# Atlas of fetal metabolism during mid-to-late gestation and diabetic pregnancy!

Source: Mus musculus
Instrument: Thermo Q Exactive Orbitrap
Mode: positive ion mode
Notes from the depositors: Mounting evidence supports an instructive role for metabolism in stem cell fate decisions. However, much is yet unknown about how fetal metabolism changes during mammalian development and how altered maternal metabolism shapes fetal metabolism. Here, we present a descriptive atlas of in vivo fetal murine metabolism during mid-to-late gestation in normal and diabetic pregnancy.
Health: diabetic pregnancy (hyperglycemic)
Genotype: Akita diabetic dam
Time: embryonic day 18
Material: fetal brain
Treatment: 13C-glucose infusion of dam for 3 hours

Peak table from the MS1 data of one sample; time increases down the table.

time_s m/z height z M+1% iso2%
1424 190.1436 3.7e3 - - -
1424 188.9479 3.6e3 - - -
1427 391.9595 1.9e4 - - -
1427 169.0016 8.9e3 - - -
1427 171.1062 4.2e3 - - -
1427 194.1288 3.8e3 - - -
1431 178.9859 3.2e4 - - -
1431 212.1787 2.6e4 - - -
1431 214.2524 1.7e4 - - -
1431 295.9720 7.5e3 - - -
1431 171.1199 5.6e3 - - -
1431 390.9628 4.8e3 - - -
1431 202.9632 4.4e3 - - -
1434 194.9970 2.1e4 - - -
1434 361.1745 3.1e3 - - -
1438 500.8889 3.6e3 - - -
1442 180.9814 1.2e4 - - -
1442 215.1572 4.6e3 - - -
1442 361.2111 3.6e3 - - -
1445 210.0281 9.2e3 - - -
1445 244.2627 4.9e3 - - -
1449 513.9436 4.0e3 - - -
1449 468.3881 3.8e3 - - -
1452 495.9331 4.3e3 - - -
1452 280.1536 4.1e3 - - -
1452 194.0049 3.3e3 - - -
1456 212.0241 4.3e3 - - -
1456 198.0079 4.2e3 - - -
1456 164.1069 3.8e3 - - -
1456 149.0597 3.7e3 - - -
1460 212.1754 3.4e4 - - -
1460 170.1541 3.7e3 - - -
1460 306.2992 3.6e3 - - -
1460 380.3358 3.5e3 - - -
1463 193.0016 5.5e4 - - -
1463 226.1219 4.6e3 - - -
1463 452.3933 3.6e3 - - -
1463 344.0334 3.6e3 - - -
1467 207.0173 8.0e3 - - -
1467 239.0406 4.4e3 - - -
1467 225.1840 4.2e3 - - -
1467 231.1584 4.1e3 - - -
1467 154.1224 3.8e3 - - -
1467 167.1470 3.6e3 - - -
1467 230.2108 3.6e3 - - -
1470 227.1634 4.6e3 - - -
1470 241.2158 4.6e3 - - -
1470 264.2524 4.4e3 - - -
1470 243.1948 4.2e3 - - -
1470 371.3146 3.5e3 - - -
1474 209.1531 4.7e3 - - -
1474 247.2261 4.5e3 - - -
1474 319.1655 4.2e3 - - -
1474 209.0599 3.9e3 - - -
1474 82.0531 3.4e3 - - -
1474 199.1325 3.3e3 - - -
1478 239.2384 4.2e3 - - -
1482 171.1197 5.4e3 - - -
1482 140.0704 4.2e3 - - -
1482 198.0548 4.0e3 - - -
1482 211.0965 3.7e3 - - -
1485 138.0912 4.2e3 - - -
1489 171.0904 4.0e3 - - -
1489 254.1492 3.7e3 - - -
1493 258.2784 5.8e3 - - -
1493 234.0905 3.9e3 - - -
1496 212.1154 7.0e3 - - -
1500 202.1225 3.5e3 - - -
1500 208.1079 3.5e3 - - -
1503 332.3302 4.5e3 - - -
1503 168.1017 3.3e3 - - -
1507 239.2362 5.6e3 - - -
1507 241.1791 4.4e3 - - -
1507 268.1536 4.3e3 - - -
1511 164.1360 4.0e3 - - -
1514 136.1120 4.9e3 - - -
1514 240.1225 3.4e3 - - -
1518 230.2473 6.5e4 1 16 -
1518 212.0106 2.6e4 - - -
1518 194.1537 7.8e3 - - -
1518 201.1482 3.8e3 - - -
1518 410.1830 3.7e3 - - -
1518 327.1697 3.6e3 - - -
1521 229.1262 4.8e3 - - -
1521 422.1833 4.4e3 - - -
1521 287.2208 3.9e3 - - -
1521 190.1435 3.6e3 - - -
1525 171.1718 1.5e4 - - -
1525 304.2990 1.4e4 - - -
1525 409.2434 8.3e3 - - -
1525 309.1800 4.5e3 - - -
1525 218.2112 4.1e3 - - -
1525 155.0812 3.8e3 - - -
1525 310.2001 3.7e3 - - -
1525 161.0959 3.5e3 - - -
1528 161.1170 4.2e3 - - -
1528 242.1746 3.9e3 - - -
1528 170.0811 3.9e3 - - -
1528 361.1746 3.6e3 - - -
1536 212.0757 7.2e3 - - -
1536 212.1196 6.3e3 - - -
1536 538.0112 4.0e3 - - -
1539 380.3358 4.5e3 - - -
1539 150.0758 4.1e3 - - -
1543 202.2162 2.8e4 - - -
1543 171.0875 1.3e4 - - -
1543 228.2680 8.9e3 - - -
1543 215.1385 4.7e3 - - -
1543 204.0861 4.6e3 - - -
1543 242.2833 4.6e3 - - -
1543 209.0599 4.2e3 - - -
1543 164.1361 4.0e3 - - -
1547 171.1047 6.9e3 - - -
1547 194.1288 4.2e3 - - -
1547 199.0965 4.1e3 - - -
1547 89.0714 4.0e3 - - -
1547 460.0334 3.6e3 - - -
1550 264.2524 4.3e3 - - -
1550 117.0911 4.3e3 - - -
1550 239.0989 4.0e3 - - -
1550 318.9380 3.7e3 - - -
1550 231.1584 3.7e3 - - -
1553 171.1201 7.8e3 - - -
1553 327.0769 6.2e3 - - -
1553 251.1270 5.0e3 - - -
1557 212.1308 3.1e4 - - -
1557 91.0546 6.8e3 - - -
1557 247.2261 4.9e3 - - -
1557 452.3933 4.8e3 - - -
1557 257.2213 4.3e3 - - -
1557 215.1019 4.0e3 - - -
1557 180.1129 3.7e3 - - -
1561 144.0806 6.0e3 - - -
1561 324.1433 5.9e3 - - -
1561 226.1220 4.7e3 - - -
1561 179.1064 4.1e3 - - -
1564 212.0598 3.8e4 - - -
1564 341.2172 5.0e3 - - -
1564 87.0445 4.3e3 - - -
1564 119.0856 4.3e3 - - -
1564 149.0597 3.9e3 - - -
1564 205.1180 3.8e3 - - -
1568 212.0139 4.3e4 - - -
1568 212.1737 3.1e4 - - -
1568 212.1150 7.6e3 - - -
1568 167.0814 4.4e3 - - -
1568 331.1854 4.0e3 - - -
1572 343.2047 5.8e3 - - -
1572 198.0547 4.6e3 - - -
1572 239.0409 4.5e3 - - -
1572 138.0912 4.4e3 - - -
1572 421.3207 4.4e3 - - -
1572 141.0656 4.3e3 - - -
1572 346.0308 3.8e3 - - -
1575 214.2162 6.2e3 - - -
1575 239.1779 4.2e3 - - -
1579 212.1277 4.6e4 - - -
1579 174.1850 5.6e3 - - -
1579 104.0826 5.5e3 - - -
1579 224.0910 5.3e3 - - -
1582 200.2369 8.9e3 - - -
1582 213.1953 6.8e3 - - -
1582 229.1263 5.0e3 - - -
1582 239.1805 4.4e3 - - -
1586 186.2214 4.0e4 1 15 -
1586 158.1901 3.9e4 - - -
1586 171.1722 1.6e4 - - -
1586 285.1797 4.3e3 - - -
1586 174.0758 4.1e3 - - -
1586 100.0396 3.8e3 - - -
1586 122.0964 3.6e3 - - -
1586 238.1993 3.5e3 - - -
1593 179.1063 4.1e3 - - -
1593 152.0703 4.1e3 - - -
1593 347.1953 3.9e3 - - -
1597 171.0894 1.1e4 - - -
1597 136.1119 4.4e3 - - -
1597 231.1585 4.0e3 - - -
1597 240.1351 3.8e3 - - -
1600 104.0594 6.2e3 - - -
1600 239.0988 4.4e3 - - -
1600 421.1995 4.2e3 - - -
1600 299.1593 3.7e3 - - -
1604 254.1493 4.4e3 - - -
1604 212.1638 3.6e3 - - -
1607 268.1535 4.7e3 - - -
1607 408.3673 4.5e3 - - -
1607 118.0727 4.4e3 - - -
1607 306.2992 4.0e3 - - -
1611 171.1063 5.6e3 - - -
1614 380.1902 3.9e3 - - -
1618 104.0990 8.1e3 - - -
1618 208.9343 4.1e3 - - -
1618 242.1746 3.9e3 - - -
1618 117.0911 3.9e3 - - -
1618 252.2061 3.8e3 - - -
1622 171.1050 6.7e3 - - -
1622 526.4300 4.9e3 - - -
1622 166.0497 3.9e3 - - -
1632 327.0770 5.1e3 - - -
